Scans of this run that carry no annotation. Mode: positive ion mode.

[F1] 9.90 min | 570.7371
mass/charge, relative abundance
115.0804, 50
117.0952, 49
175.1381, 53
284.2922, 81
300.3144, 47
311.3135, 78
312.3164, 55
331.2192, 48
389.2531, 93
447.2939, 90
467.3122, 48
467.8133, 48
505.3273, 64
563.3828, 100

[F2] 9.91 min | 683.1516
mass/charge, relative abundance
87.0489, 63
99.0849, 45
115.0803, 55
117.0955, 100
133.0897, 54
157.1265, 55
175.1370, 59
389.2533, 60
447.2940, 50
505.3347, 47
679.4505, 92
679.6974, 81
680.1181, 43
680.4496, 60

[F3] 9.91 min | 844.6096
mass/charge, relative abundance
389.2494, 29
447.2969, 29
563.3784, 33
621.4177, 32
679.4613, 29
790.1934, 66
790.5283, 70
790.8640, 44
791.2001, 27
841.5859, 49
841.9176, 72
842.2490, 100
842.5818, 81
842.9160, 60

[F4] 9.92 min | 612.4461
mass/charge, relative abundance
117.0953, 87
175.1360, 63
389.2521, 79
395.2542, 72
419.2631, 78
424.2751, 67
447.2939, 100
453.2974, 60
482.3188, 52
505.3336, 58
609.4017, 88
609.6539, 92
609.9035, 65
610.4062, 57

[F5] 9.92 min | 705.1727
mass/charge, relative abundance
117.0952, 54
133.0903, 37
175.1366, 36
389.2472, 52
447.2867, 68
476.2996, 45
505.3288, 50
563.3729, 38
682.7920, 76
683.1268, 100
683.4636, 64
702.1257, 35
702.7998, 32
703.1252, 38

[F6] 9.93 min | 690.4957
mass/charge, relative abundance
117.0949, 100
133.0900, 63
175.1364, 76
233.1782, 63
313.2003, 70
389.2538, 61
425.2648, 67
447.2960, 78
454.2872, 64
634.4294, 79
687.4509, 94
687.7861, 68
688.1212, 94
688.4547, 77

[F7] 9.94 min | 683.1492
mass/charge, relative abundance
87.0488, 40
108.0900, 28
115.0802, 35
117.0950, 100
133.0903, 28
157.1262, 38
175.1363, 46
233.1782, 26
389.2519, 24
447.2932, 31
505.3353, 40
537.3250, 23
679.4595, 40
679.6967, 32

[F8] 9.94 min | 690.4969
mass/charge, relative abundance
117.0944, 100
133.0908, 59
157.1250, 48
175.1365, 79
389.2520, 68
396.2427, 54
409.2687, 47
425.2636, 56
447.2962, 74
454.2888, 57
505.3341, 56
668.4501, 51
687.4546, 55
688.1235, 53

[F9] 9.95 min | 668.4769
mass/charge, relative abundance
87.0492, 46
99.0849, 42
108.0896, 68
115.0790, 53
117.0949, 100
157.1248, 45
175.1362, 70
233.1767, 38
361.2205, 33
389.2531, 46
447.2950, 36
453.2953, 38
593.3863, 33
665.4418, 47

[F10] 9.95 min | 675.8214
mass/charge, relative abundance
117.0947, 45
133.0900, 27
175.1364, 30
389.2533, 37
403.2513, 28
432.2722, 30
447.2933, 34
461.2925, 30
672.7748, 32
673.1100, 32
673.4495, 37
673.7794, 29
673.9542, 74
674.2058, 100

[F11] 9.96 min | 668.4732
mass/charge, relative abundance
87.0499, 60
99.0849, 63
108.0894, 48
115.0798, 57
117.0949, 100
157.1258, 57
175.1366, 80
233.1787, 45
389.2522, 47
391.2317, 47
447.2942, 63
493.3004, 42
505.3324, 54
563.3773, 47

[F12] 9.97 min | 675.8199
mass/charge, relative abundance
117.0958, 45
133.0901, 32
175.1356, 31
389.2529, 35
432.2739, 38
447.2936, 40
461.2935, 32
490.3131, 42
672.7765, 39
673.1104, 33
673.4496, 36
673.7795, 30
673.9567, 59
674.2055, 100

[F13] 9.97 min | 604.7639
mass/charge, relative abundance
99.0840, 47
108.0895, 71
115.0791, 60
117.0940, 64
157.1255, 51
175.1378, 77
186.1278, 41
233.1771, 57
255.1593, 41
389.2550, 100
433.2825, 45
447.2908, 97
505.3386, 52
563.3773, 62

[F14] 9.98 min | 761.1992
mass/charge, relative abundance
117.0948, 91
157.1257, 71
175.1359, 59
389.2519, 56
409.2681, 77
438.2884, 100
467.3082, 97
467.8124, 63
496.3286, 88
496.8349, 83
525.3544, 68
525.8549, 58
554.3738, 59
737.4977, 60

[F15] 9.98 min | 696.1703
mass/charge, relative abundance
117.0956, 12
175.1368, 13
389.2525, 12
409.2676, 8
447.2950, 16
505.3353, 15
621.4156, 11
668.4433, 8
679.4574, 10
692.4600, 66
692.7936, 100
693.1261, 66
693.4578, 30
693.8010, 16

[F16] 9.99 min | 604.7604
mass/charge, relative abundance
99.0831, 38
108.0896, 58
115.0794, 38
117.0956, 68
157.1245, 44
175.1375, 51
186.1260, 42
313.2055, 47
389.2534, 70
431.2835, 40
433.2786, 39
447.2937, 100
505.3322, 93
563.3788, 55

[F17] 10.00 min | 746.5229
mass/charge, relative abundance
87.0498, 48
99.0848, 65
108.0900, 38
115.0787, 45
117.0954, 100
133.0899, 37
157.1261, 46
175.1364, 71
233.1777, 47
692.1210, 44
743.0154, 35
743.5027, 68
743.7560, 35
744.0039, 41

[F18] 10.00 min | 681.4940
mass/charge, relative abundance
117.0946, 13
175.1359, 15
389.2528, 17
409.2693, 10
447.2972, 20
505.3331, 14
563.3764, 11
621.4178, 13
667.4238, 10
677.7839, 59
678.1161, 100
678.4516, 73
678.7896, 25
679.4573, 21

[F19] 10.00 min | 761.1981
mass/charge, relative abundance
117.0954, 100
175.1364, 63
233.1784, 52
389.2554, 52
409.2695, 83
438.2861, 89
447.2945, 70
467.3080, 73
467.8123, 93
496.3345, 61
496.8344, 70
505.3334, 61
525.3525, 52
554.3761, 55

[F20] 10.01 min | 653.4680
mass/charge, relative abundance
87.0496, 49
99.0843, 41
108.0903, 74
115.0793, 42
117.0951, 100
133.0890, 39
157.1252, 90
175.1373, 74
233.1793, 59
389.2542, 72
447.2917, 70
505.3309, 43
563.3748, 38
621.4186, 43

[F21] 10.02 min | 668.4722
mass/charge, relative abundance
117.0953, 100
133.0900, 31
157.1266, 49
175.1358, 50
233.1779, 42
389.2534, 64
410.2614, 31
439.2801, 37
447.2954, 73
468.3003, 30
497.3206, 34
505.3349, 67
563.3786, 40
621.4210, 42

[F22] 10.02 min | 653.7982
mass/charge, relative abundance
87.0487, 41
99.0854, 41
108.0905, 69
115.0797, 45
117.0952, 100
157.1272, 51
175.1364, 67
389.2540, 61
447.2961, 74
449.2740, 42
505.3366, 70
563.3807, 50
621.4208, 45
652.1954, 46

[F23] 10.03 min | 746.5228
mass/charge, relative abundance
87.0489, 35
99.0853, 43
108.0903, 60
115.0795, 53
117.0954, 100
133.0890, 36
157.1257, 47
175.1361, 64
233.1783, 37
389.2506, 33
505.3357, 43
563.3816, 34
743.5057, 60
743.7542, 50

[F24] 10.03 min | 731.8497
mass/charge, relative abundance
87.0493, 84
115.0791, 99
117.0955, 97
133.0903, 100
157.1272, 64
175.1363, 86
233.1773, 74
419.2581, 63
677.4529, 93
677.7835, 63
683.4606, 74
709.4758, 60
712.4762, 62
729.1608, 64

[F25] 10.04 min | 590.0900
mass/charge, relative abundance
87.0490, 41
99.0850, 28
108.0908, 30
117.0941, 43
137.1113, 31
157.1254, 32
175.1363, 40
233.1809, 34
389.2515, 71
447.2975, 82
505.3387, 63
563.3768, 58
587.5486, 100
588.5563, 59

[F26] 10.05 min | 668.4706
mass/charge, relative abundance
99.0847, 42
117.0949, 75
175.1362, 45
389.2531, 80
391.2321, 45
409.2681, 53
410.2591, 46
438.2889, 50
439.2802, 61
447.2947, 100
497.3214, 43
505.3329, 85
563.3752, 64
621.4158, 52

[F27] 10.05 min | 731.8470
mass/charge, relative abundance
99.0853, 52
115.0791, 78
117.0953, 100
133.0900, 82
157.1258, 76
175.1365, 89
432.2686, 56
475.3048, 49
519.3312, 49
563.3793, 47
651.4290, 48
677.4499, 49
677.7784, 49
729.4860, 54

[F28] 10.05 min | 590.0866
mass/charge, relative abundance
87.0500, 25
117.0962, 77
157.1259, 36
175.1392, 32
331.2109, 31
380.2509, 25
389.2529, 72
447.2934, 73
487.3249, 25
505.3342, 42
563.3759, 55
587.5501, 100
587.6321, 27
588.5504, 58

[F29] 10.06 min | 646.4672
mass/charge, relative abundance
117.0951, 100
175.1361, 58
380.2486, 55
388.2454, 53
389.2545, 78
409.2707, 54
417.2679, 62
438.2904, 54
446.2877, 72
447.2948, 97
475.3083, 63
504.3296, 57
505.3352, 62
643.4279, 47

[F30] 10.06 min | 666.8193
mass/charge, relative abundance
117.0952, 9
175.1363, 9
389.2534, 13
447.2957, 15
505.3354, 15
563.3759, 11
621.4183, 13
663.1060, 30
663.1969, 14
663.4422, 100
663.7027, 14
663.7783, 61
664.1075, 23
664.4454, 15

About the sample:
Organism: Mus musculus
MS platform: impact
Sample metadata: extract: 50% methanol; method: LC-MS C18 positive ESI, maXis Impact; time: day 24 post-infection; material: feces; infection phase: post; health: Chagas disease (infected); treatment: Trypanosoma cruzi infection (CL+Luc); latitude and longitude as deposited: 32.84 N, 117.26 W
